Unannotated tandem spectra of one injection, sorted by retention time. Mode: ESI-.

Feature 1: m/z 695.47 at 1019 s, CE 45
(113.47,71)
(119.03,100)
(123.21,77)
(133.61,96)
(145.02,79)
(157.68,69)
(157.68,68)
(194.18,77)
(223.06,79)
(275.37,69)
(295.65,73)
(336.04,94)
(337.49,85)
(406.50,76)
(551.24,80)
(593.72,72)
(656.11,77)
(695.47,95)

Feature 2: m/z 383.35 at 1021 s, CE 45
(106.64,25)
(112.29,22)
(122.22,21)
(127.70,24)
(138.64,23)
(153.71,23)
(154.08,23)
(187.04,24)
(196.65,24)
(219.84,22)
(232.96,23)
(255.16,21)
(303.80,30)
(304.58,21)
(306.69,22)
(329.52,24)
(337.35,33)
(347.47,30)
(348.73,24)
(348.87,22)
(383.35,100)

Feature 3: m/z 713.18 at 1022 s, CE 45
(101.36,26)
(101.69,34)
(118.87,25)
(129.82,39)
(155.66,28)
(157.67,30)
(185.80,24)
(187.73,27)
(207.15,27)
(219.54,31)
(219.98,28)
(246.04,30)
(299.67,26)
(322.33,28)
(376.00,29)
(479.27,28)
(516.30,39)
(628.19,27)
(669.20,44)
(706.40,28)
(713.18,100)

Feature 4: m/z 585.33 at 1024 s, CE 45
(110.91,48)
(116.47,48)
(126.74,50)
(144.07,51)
(147.75,57)
(153.13,56)
(158.40,54)
(159.08,100)
(178.05,56)
(184.70,49)
(219.05,53)
(229.14,48)
(431.11,54)
(565.05,61)
(572.85,52)
(580.27,62)

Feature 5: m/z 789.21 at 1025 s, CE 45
(102.25,37)
(103.32,43)
(108.93,36)
(112.96,37)
(127.22,41)
(146.37,42)
(179.29,43)
(180.72,43)
(209.77,54)
(250.04,40)
(296.20,40)
(428.88,43)
(621.91,49)
(693.31,43)
(789.21,100)

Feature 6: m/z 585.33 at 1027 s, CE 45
(103.99,35)
(110.66,37)
(135.13,36)
(143.78,35)
(159.08,100)
(159.50,41)
(207.99,42)
(225.15,34)
(361.37,38)
(363.18,39)
(393.67,37)
(439.75,35)
(531.91,38)
(553.23,42)
(585.33,86)

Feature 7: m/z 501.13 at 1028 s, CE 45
(105.87,26)
(106.06,25)
(140.49,26)
(141.14,25)
(146.50,25)
(157.21,28)
(185.46,27)
(191.11,29)
(199.63,32)
(200.47,29)
(217.83,30)
(227.30,27)
(236.37,27)
(349.10,31)
(393.51,30)
(485.09,30)
(501.14,100)

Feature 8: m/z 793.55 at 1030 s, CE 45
(100.75,26)
(234.21,27)
(291.45,29)
(316.07,25)
(626.88,32)
(691.00,33)
(698.11,29)
(793.55,100)

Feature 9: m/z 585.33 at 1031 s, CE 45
(101.70,34)
(105.68,37)
(107.41,43)
(108.58,39)
(111.95,32)
(119.19,47)
(122.04,44)
(130.24,41)
(151.37,42)
(159.08,100)
(216.98,37)
(218.17,38)
(261.29,40)
(583.27,43)
(585.32,48)

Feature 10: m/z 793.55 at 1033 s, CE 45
(102.84,17)
(104.69,16)
(119.55,15)
(121.45,16)
(124.06,15)
(127.85,17)
(135.54,16)
(147.25,15)
(152.10,14)
(159.79,17)
(250.64,17)
(330.00,16)
(443.15,16)
(735.88,16)
(793.55,100)

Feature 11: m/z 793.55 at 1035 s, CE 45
(117.41,30)
(122.93,26)
(142.09,31)
(173.07,28)
(173.32,28)
(175.64,29)
(199.31,26)
(200.53,30)
(203.45,29)
(204.64,29)
(279.48,30)
(341.33,31)
(363.02,27)
(399.36,32)
(415.41,30)
(415.49,30)
(484.80,29)
(487.70,28)
(495.67,31)
(575.05,31)
(667.54,33)
(793.55,100)

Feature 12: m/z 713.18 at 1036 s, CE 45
(113.87,20)
(114.79,16)
(126.63,20)
(127.09,20)
(138.97,17)
(146.31,25)
(164.32,24)
(220.75,21)
(230.21,21)
(302.71,25)
(355.02,22)
(366.19,19)
(401.07,20)
(442.01,22)
(449.12,23)
(459.14,22)
(489.80,19)
(544.36,20)
(669.19,34)
(713.17,100)

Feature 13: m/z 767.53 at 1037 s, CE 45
(114.21,72)
(173.12,82)
(176.12,83)
(194.19,81)
(222.61,85)
(301.81,77)
(326.28,79)
(329.19,83)
(344.12,100)
(554.36,77)
(652.20,70)
(728.94,83)

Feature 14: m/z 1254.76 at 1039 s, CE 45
(108.67,57)
(109.71,74)
(130.73,68)
(178.31,77)
(300.19,79)
(315.23,70)
(317.47,64)
(340.14,65)
(387.84,67)
(400.14,67)
(406.61,79)
(444.93,64)
(1129.32,100)
(1250.10,73)

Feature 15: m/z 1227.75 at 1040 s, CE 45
(102.04,59)
(110.11,56)
(119.54,60)
(122.10,45)
(126.62,53)
(129.61,49)
(145.40,54)
(156.50,44)
(156.51,48)
(161.83,55)
(167.94,50)
(212.31,53)
(236.44,53)
(364.30,56)
(390.30,63)
(428.31,51)
(522.51,50)
(578.74,60)
(582.40,51)
(773.02,61)
(1129.35,100)

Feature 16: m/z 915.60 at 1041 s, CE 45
(106.72,37)
(125.91,48)
(127.10,37)
(193.34,42)
(205.67,35)
(237.00,49)
(254.51,42)
(315.84,61)
(386.76,39)
(393.94,42)
(436.35,37)
(471.11,39)
(482.17,38)
(547.79,37)
(620.83,39)
(649.05,42)
(795.83,39)
(799.68,43)
(915.61,100)

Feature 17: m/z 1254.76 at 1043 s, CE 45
(104.64,44)
(154.96,43)
(155.26,47)
(155.52,48)
(173.95,43)
(174.63,45)
(177.03,47)
(181.82,48)
(244.03,52)
(247.74,46)
(258.33,48)
(336.84,64)
(481.77,48)
(846.60,49)
(913.76,53)
(937.60,47)
(1129.35,100)
(1161.65,54)
(1206.01,50)

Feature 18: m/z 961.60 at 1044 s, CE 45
(105.51,82)
(109.08,69)
(157.68,75)
(172.12,78)
(182.71,71)
(222.77,100)
(247.11,83)
(266.83,73)
(343.18,92)
(343.86,81)
(433.16,69)
(468.19,76)
(594.52,89)
(600.08,80)
(603.77,77)
(689.22,81)
(737.56,92)
(771.95,81)
(829.08,78)

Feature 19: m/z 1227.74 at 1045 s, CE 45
(102.00,51)
(107.10,59)
(124.80,49)
(132.87,61)
(135.84,57)
(174.70,49)
(188.09,48)
(224.52,65)
(316.42,53)
(432.47,66)
(614.58,55)
(647.53,64)
(833.86,54)
(887.46,64)
(1122.42,64)
(1129.34,100)
(1190.56,56)

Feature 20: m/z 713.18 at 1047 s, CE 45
(102.33,25)
(140.46,23)
(163.11,24)
(182.09,31)
(308.93,26)
(623.13,28)
(669.20,37)
(713.18,100)

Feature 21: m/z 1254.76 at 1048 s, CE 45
(106.15,87)
(107.27,76)
(114.22,77)
(116.85,71)
(128.78,80)
(134.32,77)
(148.22,75)
(153.17,66)
(160.43,67)
(164.25,67)
(172.85,69)
(207.55,80)
(208.17,69)
(253.59,71)
(287.52,89)
(533.06,84)
(742.87,76)
(962.60,79)
(1016.22,82)
(1129.33,100)
(1138.06,70)

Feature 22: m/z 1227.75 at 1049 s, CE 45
(103.49,57)
(109.46,50)
(109.90,68)
(112.97,55)
(128.46,56)
(136.37,58)
(142.82,57)
(146.22,49)
(151.45,65)
(165.64,53)
(169.73,63)
(193.72,58)
(315.94,57)
(398.04,65)
(449.89,64)
(875.46,65)
(878.80,56)
(893.79,100)
(984.42,64)
(1129.38,67)
(1146.06,60)

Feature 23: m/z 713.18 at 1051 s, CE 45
(102.53,28)
(104.81,22)
(107.29,23)
(129.27,23)
(135.66,24)
(137.10,22)
(170.80,35)
(225.89,24)
(249.23,23)
(259.23,24)
(275.82,24)
(338.38,24)
(397.28,25)
(451.03,25)
(483.03,24)
(530.92,23)
(691.16,26)
(713.18,100)

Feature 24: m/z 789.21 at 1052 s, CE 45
(103.12,37)
(113.58,32)
(119.84,31)
(210.25,32)
(222.99,34)
(244.38,33)
(248.34,30)
(281.95,39)
(301.21,27)
(306.69,39)
(313.91,27)
(350.94,33)
(481.99,29)
(603.39,30)
(696.25,38)
(789.21,100)

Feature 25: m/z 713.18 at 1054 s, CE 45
(104.13,25)
(107.77,32)
(123.73,26)
(127.61,30)
(136.05,26)
(144.22,25)
(171.24,27)
(268.37,29)
(288.21,29)
(290.13,24)
(305.38,30)
(616.56,27)
(645.06,30)
(669.19,45)
(713.18,100)

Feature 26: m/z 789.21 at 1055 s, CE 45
(107.97,26)
(117.56,30)
(124.57,27)
(174.33,28)
(211.71,28)
(214.09,29)
(311.85,33)
(351.22,33)
(353.14,29)
(424.53,27)
(582.74,27)
(599.90,26)
(620.55,32)
(631.90,30)
(681.30,29)
(789.21,100)

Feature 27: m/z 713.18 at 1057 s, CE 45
(103.85,36)
(109.92,39)
(137.79,34)
(140.27,41)
(197.54,33)
(240.30,32)
(257.41,36)
(259.37,38)
(292.47,36)
(295.87,32)
(306.21,39)
(318.52,31)
(353.71,36)
(619.87,33)
(626.41,32)
(669.21,35)
(713.18,100)

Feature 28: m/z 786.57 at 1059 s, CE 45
(131.98,42)
(133.22,36)
(155.40,39)
(183.80,39)
(196.55,39)
(351.57,40)
(365.23,34)
(578.26,41)
(587.72,41)
(740.57,100)
(767.65,33)

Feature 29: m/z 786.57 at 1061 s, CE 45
(100.15,49)
(103.60,51)
(104.86,39)
(106.91,44)
(114.03,41)
(115.30,43)
(120.13,41)
(135.30,46)
(136.77,47)
(142.71,44)
(148.33,39)
(150.67,39)
(174.49,43)
(176.55,45)
(208.36,42)
(231.30,52)
(244.51,47)
(319.30,47)
(356.59,50)
(379.23,48)
(407.31,47)
(459.10,48)
(560.51,55)
(578.51,46)
(651.86,48)
(740.57,100)
(748.19,45)
(766.11,45)

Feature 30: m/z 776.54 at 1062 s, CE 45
(126.84,43)
(136.08,45)
(136.91,46)
(142.81,49)
(144.53,43)
(148.24,41)
(149.40,45)
(155.72,45)
(189.68,42)
(193.92,40)
(196.55,46)
(216.18,47)
(216.21,38)
(286.97,42)
(331.55,41)
(341.32,45)
(611.65,40)
(776.55,100)

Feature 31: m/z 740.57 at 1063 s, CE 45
(112.86,20)
(132.06,24)
(132.20,26)
(133.97,19)
(171.90,19)
(197.31,20)
(218.92,18)
(226.21,22)
(305.49,20)
(404.17,27)
(560.49,27)
(612.81,20)
(740.57,100)

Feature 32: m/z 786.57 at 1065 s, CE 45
(101.19,16)
(101.92,14)
(120.09,14)
(125.23,15)
(128.35,14)
(148.37,15)
(165.55,15)
(170.28,13)
(174.18,13)
(215.24,14)
(218.36,14)
(218.37,13)
(242.28,13)
(247.59,15)
(476.37,14)
(594.31,16)
(604.95,16)
(740.56,100)

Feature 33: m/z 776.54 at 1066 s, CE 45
(102.82,24)
(113.16,24)
(116.35,22)
(134.19,22)
(149.53,25)
(165.65,23)
(177.55,29)
(191.30,24)
(235.24,23)
(241.42,23)
(278.50,23)
(308.63,25)
(315.40,29)
(329.17,24)
(345.46,23)
(415.14,20)
(539.67,27)
(569.76,25)
(635.41,23)
(715.40,24)
(776.54,100)

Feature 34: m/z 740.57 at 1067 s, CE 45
(103.83,13)
(108.66,15)
(132.20,14)
(149.90,15)
(153.00,15)
(167.67,15)
(174.07,15)
(187.35,16)
(199.84,16)
(222.15,16)
(222.67,17)
(239.95,14)
(276.79,15)
(393.33,16)
(451.32,17)
(568.44,15)
(688.03,18)
(740.57,100)

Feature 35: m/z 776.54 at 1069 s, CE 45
(100.29,22)
(105.30,16)
(123.02,19)
(128.28,17)
(136.82,17)
(157.29,20)
(157.79,19)
(205.86,22)
(206.39,18)
(245.03,19)
(285.19,17)
(295.57,18)
(364.13,17)
(367.46,17)
(386.40,20)
(396.02,17)
(474.00,19)
(547.17,18)
(553.07,17)
(740.57,25)
(776.54,100)

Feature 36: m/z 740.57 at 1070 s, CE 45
(100.41,11)
(104.41,10)
(107.82,13)
(118.49,11)
(140.38,12)
(145.77,12)
(149.11,11)
(159.64,10)
(160.63,10)
(163.76,10)
(164.43,11)
(165.66,11)
(203.82,11)
(241.29,12)
(257.48,12)
(297.27,10)
(411.52,10)
(541.43,11)
(608.63,13)
(649.68,12)
(740.56,100)

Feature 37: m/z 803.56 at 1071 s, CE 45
(101.81,84)
(102.18,67)
(102.52,74)
(108.54,85)
(163.96,89)
(164.87,75)
(195.71,67)
(252.61,74)
(271.76,61)
(279.68,68)
(353.03,98)
(360.53,66)
(409.27,75)
(412.27,100)
(455.16,71)
(479.04,78)
(652.00,74)

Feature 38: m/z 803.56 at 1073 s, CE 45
(185.02,88)
(190.81,94)
(236.79,84)
(244.36,83)
(279.56,74)
(318.50,82)
(334.32,80)
(335.13,88)
(347.96,81)
(391.83,92)
(401.09,99)
(403.47,100)
(546.24,80)
(553.50,89)
(579.44,89)
(666.00,75)
(697.77,80)

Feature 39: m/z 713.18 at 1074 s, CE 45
(110.12,19)
(116.32,21)
(133.64,18)
(158.01,19)
(161.12,18)
(161.13,19)
(170.55,20)
(188.81,20)
(195.41,18)
(228.76,20)
(320.57,21)
(398.88,20)
(474.17,20)
(669.20,47)
(713.18,100)

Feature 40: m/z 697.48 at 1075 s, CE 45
(102.01,61)
(124.97,55)
(128.58,68)
(138.99,57)
(169.01,69)
(169.31,53)
(179.43,52)
(186.81,62)
(253.97,50)
(277.04,67)
(316.44,64)
(343.10,58)
(347.55,63)
(373.97,65)
(535.07,55)
(567.90,57)
(567.97,61)
(697.48,100)

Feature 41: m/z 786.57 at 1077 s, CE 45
(103.90,39)
(136.58,42)
(151.53,44)
(184.98,39)
(199.96,40)
(226.43,47)
(244.69,48)
(259.97,38)
(281.00,40)
(373.71,43)
(457.65,34)
(498.00,47)
(548.74,41)
(674.51,35)
(740.57,100)

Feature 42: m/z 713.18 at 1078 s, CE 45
(112.15,26)
(159.60,27)
(172.39,36)
(263.84,26)
(326.60,27)
(336.33,27)
(400.57,25)
(457.49,26)
(502.41,26)
(522.51,42)
(594.48,29)
(599.75,34)
(669.19,50)
(713.18,100)

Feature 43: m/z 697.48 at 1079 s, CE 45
(118.59,47)
(127.88,42)
(131.35,44)
(138.48,43)
(205.29,49)
(240.69,47)
(245.08,54)
(269.24,48)
(283.60,45)
(288.39,48)
(307.38,44)
(337.31,53)
(385.80,46)
(599.29,45)
(697.49,100)

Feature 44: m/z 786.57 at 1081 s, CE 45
(103.78,76)
(128.96,74)
(159.24,93)
(162.17,74)
(186.91,91)
(200.87,83)
(388.59,78)
(409.51,79)
(571.09,100)

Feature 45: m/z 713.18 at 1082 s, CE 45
(102.93,28)
(113.02,24)
(116.40,27)
(116.97,24)
(131.88,25)
(137.45,25)
(170.47,24)
(242.70,29)
(279.61,33)
(284.63,30)
(391.12,27)
(408.71,26)
(428.86,24)
(434.13,30)
(601.98,29)
(670.19,36)
(686.32,31)
(713.18,100)

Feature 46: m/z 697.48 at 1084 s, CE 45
(100.08,92)
(107.09,87)
(134.73,79)
(157.55,77)
(163.50,87)
(188.90,92)
(226.64,92)
(253.96,85)
(297.43,82)
(315.72,83)
(319.36,94)
(322.84,86)
(335.37,81)
(479.48,83)
(490.70,100)
(520.09,82)

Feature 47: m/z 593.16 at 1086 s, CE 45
(108.79,32)
(112.20,35)
(115.70,31)
(121.77,30)
(134.35,36)
(135.55,32)
(135.77,38)
(139.07,34)
(154.33,40)
(154.64,31)
(189.46,37)
(200.93,35)
(201.12,33)
(221.03,29)
(260.32,45)
(563.70,31)
(580.97,33)
(593.16,100)

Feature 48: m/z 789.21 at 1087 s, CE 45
(111.44,29)
(140.90,30)
(151.11,31)
(175.40,34)
(246.40,34)
(306.96,31)
(329.27,34)
(332.38,29)
(339.62,32)
(342.22,30)
(587.47,31)
(741.44,40)
(789.20,100)

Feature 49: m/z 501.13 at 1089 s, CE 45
(104.82,38)
(164.14,38)
(208.77,36)
(223.36,36)
(274.79,45)
(418.67,39)
(481.05,47)
(501.13,100)

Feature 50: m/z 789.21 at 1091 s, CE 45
(121.08,28)
(135.55,23)
(145.20,25)
(165.42,23)
(169.41,22)
(215.05,27)
(293.36,28)
(376.21,23)
(392.28,27)
(409.76,26)
(673.04,23)
(716.59,24)
(734.18,26)
(789.21,100)

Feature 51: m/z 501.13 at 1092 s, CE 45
(110.42,23)
(115.75,24)
(121.19,21)
(122.90,19)
(133.95,24)
(137.34,20)
(138.85,20)
(139.85,20)
(148.12,21)
(166.92,20)
(190.33,27)
(213.57,23)
(276.32,24)
(288.36,20)
(291.37,20)
(301.44,22)
(439.41,20)
(501.13,100)

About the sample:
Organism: Hevea pauciflora
Acquired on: Thermo LTQ XL
Material: latex
Method: negative mode, reversed phase C18
This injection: species: H. pauciflora; sample source: Latex; chromatography: Reversed phase; CERI L-column3 C18 Metal-Free column (100 x 2mm, 2µm)
Title: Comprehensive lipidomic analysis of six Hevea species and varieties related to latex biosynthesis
